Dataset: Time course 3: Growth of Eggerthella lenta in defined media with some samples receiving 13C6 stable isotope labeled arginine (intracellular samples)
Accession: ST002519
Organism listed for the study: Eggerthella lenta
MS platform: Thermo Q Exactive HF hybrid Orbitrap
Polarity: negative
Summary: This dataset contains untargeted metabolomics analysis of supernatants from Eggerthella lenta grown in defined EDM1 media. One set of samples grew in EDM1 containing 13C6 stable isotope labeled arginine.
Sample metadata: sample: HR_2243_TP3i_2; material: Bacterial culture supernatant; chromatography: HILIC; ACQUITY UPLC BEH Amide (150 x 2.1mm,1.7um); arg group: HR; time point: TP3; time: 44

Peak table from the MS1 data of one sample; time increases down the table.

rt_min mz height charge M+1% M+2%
1.03 89.926 2.2e5 - - -
1.03 100.953 2.1e5 - - -
1.03 226.909 2.0e5 - - -
1.03 101.941 1.8e5 - - -
1.03 342.855 1.7e5 - - -
1.03 163.898 1.5e5 - - -
1.03 174.926 1.5e5 - - -
1.03 100.915 1.5e5 - - -
1.03 97.931 1.4e5 - - -
1.03 98.949 1.4e5 - - -
1.03 102.933 1.4e5 - - -
1.03 240.903 1.1e5 - - -
1.03 196.922 1.1e5 - - -
1.03 257.857 9.9e4 - - -
1.03 175.929 9.9e4 - - -
1.03 150.916 8.6e4 - - -
1.03 91.921 8.6e4 - - -
1.03 228.905 7.9e4 - - -
1.03 101.952 7.4e4 - - -
1.03 171.932 7.2e4 - - -
1.03 104.929 6.9e4 - - -
1.03 88.041 6.9e4 - - -
1.03 149.937 6.8e4 - - -
1.03 193.927 6.7e4 - - -
1.03 182.920 6.0e4 - - -
1.03 165.895 5.4e4 - - -
1.03 119.908 3.7e4 - - -
1.03 100.946 2.9e4 - - -
1.03 149.919 2.8e4 - - -
1.04 233.930 2.2e5 - - -
1.04 207.919 2.0e5 - - -
1.04 348.860 2.0e5 - - -
1.04 240.911 1.8e5 - - -
1.04 249.150 1.6e5 - - -
1.04 198.033 1.5e5 - - -
1.04 290.854 1.4e5 - - -
1.04 252.916 1.4e5 - - -
1.04 390.871 1.4e5 - - -
1.04 224.909 1.2e5 - - -
1.04 242.029 1.2e5 - - -
1.04 286.052 1.2e5 - - -
1.04 188.941 1.2e5 - - -
1.04 227.895 1.0e5 - - -
1.04 191.929 9.1e4 - - -
1.04 207.931 9.0e4 - - -
1.04 242.888 8.8e4 - - -
1.04 145.931 8.7e4 - - -
1.04 307.856 8.6e4 - - -
1.04 239.903 8.3e4 - - -
1.04 152.035 8.0e4 - - -
1.04 334.864 7.7e4 - - -
1.04 202.929 7.5e4 - - -
1.04 163.929 6.7e4 - - -
1.04 185.947 6.6e4 - - -
1.04 172.958 6.4e4 - - -
1.04 157.931 5.9e4 - - -
1.04 114.056 5.9e4 - - -
1.04 87.925 5.6e4 - - -
1.04 323.873 5.6e4 - - -
1.04 174.956 5.4e4 - - -
1.04 351.868 5.2e4 - - -
1.04 150.934 5.2e4 - - -
1.04 249.922 5.2e4 - - -
1.04 297.244 5.2e4 - - -
1.04 269.213 5.1e4 - - -
1.04 335.862 4.8e4 - - -
1.04 148.044 4.4e4 - - -
1.04 159.947 4.3e4 - - -
1.04 320.865 4.1e4 - - -
1.04 365.074 3.7e4 - - -
1.04 180.109 3.5e4 - - -
1.04 311.223 3.5e4 - - -
1.04 136.099 3.4e4 - - -
1.04 414.323 3.3e4 - - -
1.04 441.110 3.2e4 - - -
1.04 274.859 3.1e4 - - -
1.04 175.925 3.1e4 - - -
1.04 246.864 2.9e4 - - -
1.04 68.014 2.8e4 - - -
1.04 130.937 2.7e4 - - -
1.04 493.820 2.6e4 - - -
1.04 368.858 2.3e4 - - -
1.06 321.211 1.8e5 1 22 -
1.06 168.989 1.8e5 - - -
1.06 349.868 1.7e5 - - -
1.06 230.967 8.9e4 - - -
1.06 96.960 8.8e4 - - -
1.06 147.939 8.7e4 - - -
1.06 213.150 7.5e4 - - -
1.06 313.239 6.2e4 - - -
1.06 279.164 5.4e4 - - -
1.06 73.295 5.0e4 - - -
1.06 199.134 5.0e4 - - -
1.06 210.077 4.6e4 - - -
1.06 360.881 4.3e4 - - -
1.06 297.171 3.7e4 - - -
1.06 141.002 3.2e4 - - -
1.06 179.125 2.8e4 - - -
1.07 271.228 1.9e5 1 19 -
1.07 136.863 1.7e5 - - -
1.07 117.056 9.8e4 - - -
1.07 298.943 6.3e4 - - -
1.07 197.890 4.2e4 - - -
1.07 108.936 3.9e4 - - -
1.07 257.212 3.8e4 - - -
1.07 136.910 3.6e4 - - -
1.07 255.160 3.5e4 - - -
1.07 118.030 3.2e4 - - -
1.07 138.860 2.9e4 - - -
1.07 194.856 2.8e4 - - -
1.07 155.046 2.6e4 - - -
1.07 333.999 2.5e4 - - -
1.07 165.056 1.8e4 - - -
1.08 372.167 1.2e5 - - -
1.08 127.040 1.1e5 - - -
1.08 187.929 6.5e4 - - -
1.08 219.846 5.5e4 - - -
1.08 265.851 5.2e4 - - -
1.08 241.145 4.4e4 - - -
1.08 168.887 4.2e4 - - -
1.08 267.848 3.9e4 - - -
1.08 393.104 3.2e4 - - -
1.08 205.840 3.1e4 - - -
1.08 207.837 2.9e4 - - -
1.08 221.843 2.8e4 - - -
1.08 195.906 2.1e4 - - -
1.09 356.172 2.2e5 - - -
1.09 189.858 1.9e5 - - -
1.09 193.087 1.3e5 - - -
1.09 135.045 5.7e4 - - -
1.09 223.098 4.7e4 - - -
1.09 165.023 3.4e4 - - -
1.09 261.892 2.6e4 - - -
1.09 339.839 1.8e4 - - -
1.09 282.841 1.5e4 - - -
1.10 407.169 1.2e5 - - -
1.10 239.129 8.3e4 - - -
1.10 227.129 4.4e4 - - -
1.10 91.020 3.7e4 - - -
1.10 211.098 3.5e4 - - -
1.10 127.015 2.4e4 - - -
1.10 99.045 2.3e4 - - -
1.10 559.333 2.1e4 - - -
1.11 426.968 2.3e5 - - -
1.11 452.082 8.1e4 - - -
1.11 423.164 8.0e4 - - -
1.11 258.081 4.0e4 - - -
1.12 66.288 2.1e5 - - -
1.12 254.891 1.8e5 - - -
1.12 411.079 1.7e5 - - -
1.12 66.289 1.4e5 - - -
1.12 156.013 1.4e5 - - -
1.12 186.904 1.1e5 - - -
1.12 353.201 1.0e5 - - -
1.12 413.079 9.9e4 - - -
1.12 96.970 9.9e4 - - -
1.12 307.159 9.3e4 - - -
1.12 279.128 7.6e4 - - -
1.12 218.817 7.5e4 - - -
1.12 333.136 6.4e4 - - -
1.12 79.958 6.0e4 - - -
1.12 90.987 5.0e4 - - -
1.12 79.956 4.6e4 - - -
1.12 297.925 4.2e4 - - -
1.12 95.025 2.8e4 - - -
1.12 80.975 2.2e4 - - -
1.13 367.907 2.1e5 - - -
1.13 212.911 2.0e5 - - -
1.13 98.025 1.8e5 - - -
1.13 401.886 1.8e5 - - -
1.13 411.855 1.4e5 - - -
1.13 112.648 1.4e5 - - -
1.13 228.161 1.4e5 - - -
1.13 102.020 1.3e5 - - -
1.13 351.844 1.3e5 - - -
1.13 87.009 1.1e5 - - -
1.13 293.005 1.0e5 - - -
1.13 210.060 9.9e4 - - -
1.13 403.884 9.8e4 - - -
1.13 281.143 9.3e4 - - -
1.13 231.885 9.2e4 - - -
1.13 186.002 8.8e4 - - -
1.13 273.827 8.5e4 - - -
1.13 75.009 8.4e4 - - -
1.13 261.865 7.5e4 - - -
1.13 210.868 6.9e4 - - -
1.13 288.901 5.8e4 - - -
1.13 137.024 5.0e4 - - -
1.13 99.009 4.8e4 - - -
1.13 73.030 4.7e4 - - -
1.13 96.009 4.5e4 - - -
1.13 293.885 4.1e4 - - -
1.13 187.098 2.6e4 - - -
1.14 130.944 1.8e5 - - -
1.14 393.894 1.7e5 - - -
1.14 326.904 1.0e5 - - -
1.14 225.017 6.3e4 - - -
1.14 283.856 5.0e4 - - -
1.14 328.904 4.4e4 - - -
1.14 133.067 4.1e4 - - -
1.15 335.836 1.0e5 - - -
1.15 318.872 1.0e5 - - -
1.15 260.917 6.8e4 - - -
1.15 275.824 6.8e4 - - -
1.15 195.811 6.5e4 - - -
1.15 199.805 5.8e4 - - -
1.15 285.853 5.6e4 - - -
1.15 119.035 4.6e4 - - -
1.15 228.070 4.6e4 - - -
1.15 255.930 4.2e4 - - -
1.16 345.894 2.2e5 - - -
1.16 112.992 1.9e5 - - -
1.16 130.051 1.6e5 - - -
1.16 197.808 1.0e5 - - -
1.16 347.890 7.8e4 - - -
1.16 401.123 4.0e4 - - -
1.16 277.906 3.6e4 - - -
1.16 222.830 3.5e4 - - -
1.16 291.899 3.1e4 - - -
1.16 224.827 2.9e4 - - -
1.16 219.846 2.5e4 - - -
1.17 296.892 1.3e5 - - -
1.17 240.856 8.4e4 - - -
1.19 267.874 2.1e5 - - -
1.19 333.839 1.5e5 - - -
1.19 238.859 1.5e5 - - -
1.19 275.906 1.2e5 - - -
1.19 290.901 9.4e4 - - -
1.19 212.882 8.5e4 - - -
1.19 123.009 5.8e4 - - -
1.19 118.030 2.6e4 - - -
1.19 114.020 2.5e4 - - -
1.19 138.020 2.2e4 - - -
1.20 214.145 8.0e4 - - -
1.20 259.817 3.1e4 - - -
1.20 159.086 2.5e4 - - -
1.20 206.922 1.8e4 - - -
1.21 245.895 2.1e5 - - -
1.21 114.934 6.2e4 - - -
1.21 209.919 6.1e4 - - -
1.21 190.976 6.1e4 - - -
1.21 237.887 6.1e4 - - -
1.21 86.000 5.1e4 - - -
1.21 163.914 3.6e4 - - -
1.21 241.109 3.6e4 - - -
1.21 87.925 3.4e4 - - -
1.21 218.877 3.2e4 - - -
1.21 143.939 3.1e4 - - -
1.21 340.855 3.1e4 - - -
1.21 231.998 2.8e4 - - -
1.21 136.895 2.4e4 - - -
1.21 146.046 2.3e4 - - -
1.21 320.865 2.3e4 - - -
1.21 128.072 2.2e4 - - -
1.21 170.871 1.8e4 - - -
1.21 66.288 1.6e4 - - -
1.22 168.887 2.2e5 - - -
1.22 195.906 1.6e5 - - -
1.22 212.885 1.2e5 - - -
1.22 239.904 1.2e5 - - -
1.22 180.900 1.2e5 - - -
1.22 163.929 1.1e5 - - -
1.22 349.868 1.1e5 1 18 30
1.22 197.890 9.7e4 - - -
1.22 160.842 9.4e4 - - -
1.22 191.855 8.3e4 - - -
1.22 141.868 8.0e4 - - -
1.22 136.910 7.3e4 - - -
1.22 61.979 6.4e4 - - -
1.22 170.884 6.3e4 - - -
1.22 226.909 6.2e4 - - -
1.22 185.866 5.8e4 - - -
1.22 179.125 5.4e4 - - -
1.22 386.842 5.4e4 - - -
1.22 174.956 4.9e4 - - -
1.22 366.858 4.9e4 - - -
1.22 137.036 4.4e4 - - -
1.22 118.927 4.3e4 - - -
1.22 186.898 4.1e4 - - -
1.22 182.897 4.1e4 - - -
1.22 161.914 3.7e4 - - -
1.22 247.893 3.5e4 - - -
1.22 82.954 3.5e4 - - -
1.22 199.887 3.1e4 - - -
1.22 221.903 3.0e4 - - -
1.22 153.900 2.9e4 - - -
1.22 353.849 2.9e4 - - -
1.22 172.958 2.7e4 - - -
1.22 190.939 2.6e4 - - -
1.22 188.895 2.3e4 - - -
1.22 228.905 2.2e4 - - -
1.22 152.072 2.1e4 - - -
1.22 213.917 2.0e4 - - -
1.22 252.916 1.8e4 - - -
1.22 204.932 1.7e4 - - -
1.22 136.040 1.6e4 - - -
1.23 224.909 2.1e5 - - -
1.23 248.922 1.9e5 - - -
1.23 117.929 1.7e5 - - -
1.23 240.902 8.3e4 - - -
1.23 162.839 8.2e4 - - -
1.23 169.087 7.2e4 - - -
1.23 199.098 6.9e4 - - -
1.23 122.894 6.2e4 - - -
1.23 103.920 4.5e4 - - -
1.23 321.872 4.4e4 - - -
1.23 123.902 4.1e4 - - -
1.23 282.842 3.5e4 - - -
1.23 298.943 3.1e4 - - -
1.23 180.919 2.7e4 - - -
1.23 321.211 2.7e4 - - -
1.23 138.907 2.5e4 - - -
1.23 249.922 2.4e4 - - -
1.23 124.891 2.2e4 - - -
1.23 196.025 2.1e4 - - -
1.23 227.129 2.1e4 - - -
1.23 391.872 2.0e4 - - -
1.23 274.166 1.8e4 - - -
1.23 134.895 1.8e4 - - -
1.23 196.895 1.7e4 - - -
1.23 213.113 1.7e4 - - -
1.24 135.045 4.0e4 - - -
1.24 192.933 3.7e4 - - -
1.24 285.207 3.7e4 - - -
1.24 91.055 1.9e4 - - -
1.25 140.986 1.9e5 - - -
1.25 240.911 1.9e5 - - -
1.25 146.966 1.7e5 - - -
1.25 264.948 1.4e5 - - -
1.25 128.960 8.0e4 - - -
1.25 165.023 6.4e4 - - -
1.25 159.887 5.5e4 - - -
1.25 61.998 5.5e4 - - -
1.25 61.980 5.4e4 - - -
1.25 143.071 4.7e4 - - -
1.25 98.949 3.6e4 - - -
1.25 63.993 3.5e4 - - -
1.25 340.836 2.3e4 - - -
1.25 136.099 2.2e4 - - -
1.25 194.906 2.1e4 - - -
1.25 116.953 1.9e4 - - -
1.26 171.066 2.3e5 - - -
1.26 173.118 2.2e5 - - -
1.26 159.103 1.8e5 - - -
1.26 185.082 1.5e5 - - -
1.26 119.017 1.3e5 - - -
1.26 109.030 1.1e5 - - -
1.26 203.937 8.8e4 - - -
1.26 187.134 6.9e4 - - -
1.26 197.082 5.1e4 - - -
1.26 175.981 5.1e4 - - -
1.26 190.881 4.8e4 - - -
1.26 190.979 4.7e4 - - -
1.26 146.972 4.1e4 - - -
1.26 171.103 3.9e4 - - -
1.26 110.976 3.4e4 - - -
1.26 88.040 3.2e4 - - -
1.26 339.839 2.8e4 - - -
1.26 231.868 2.7e4 - - -
1.26 157.931 2.4e4 - - -
1.26 239.129 2.2e4 - - -
1.26 116.906 2.1e4 - - -
1.26 101.952 1.8e4 - - -
1.28 228.970 2.1e5 - - -
1.28 156.067 7.1e4 - - -
1.28 183.898 3.0e4 - - -
1.28 405.029 2.2e4 - - -
1.28 234.762 2.2e4 - - -
1.29 230.967 6.7e4 - - -
1.29 213.964 5.9e4 - - -
1.29 270.208 5.5e4 - - -
1.29 297.925 4.8e4 - - -
1.29 101.025 4.0e4 - - -
1.29 214.081 2.0e4 - - -
1.30 68.993 8.6e4 - - -
1.30 417.855 5.0e4 - - -
1.30 145.924 4.3e4 - - -
1.30 184.008 3.4e4 - - -
1.30 303.914 3.3e4 - - -
1.30 307.856 3.1e4 - - -
1.30 203.104 2.7e4 - - -
1.30 214.926 2.2e4 - - -
1.30 165.075 1.9e4 - - -
1.31 145.087 2.0e5 - - -
1.31 118.051 1.9e5 - - -
1.31 229.145 1.5e5 - - -
1.31 297.153 9.1e4 - - -
1.31 231.885 7.4e4 - - -
1.31 347.890 5.8e4 - - -
1.31 413.852 3.9e4 - - -
1.31 190.976 3.6e4 - - -
1.31 343.867 3.0e4 - - -
1.31 233.882 2.2e4 - - -
1.32 241.914 1.6e5 - - -
1.32 411.855 9.4e4 - - -
1.32 341.898 4.6e4 - - -
1.32 472.834 2.5e4 - - -
1.32 233.155 2.1e4 - - -
1.33 326.904 2.3e5 - - -
1.33 403.884 9.4e4 - - -
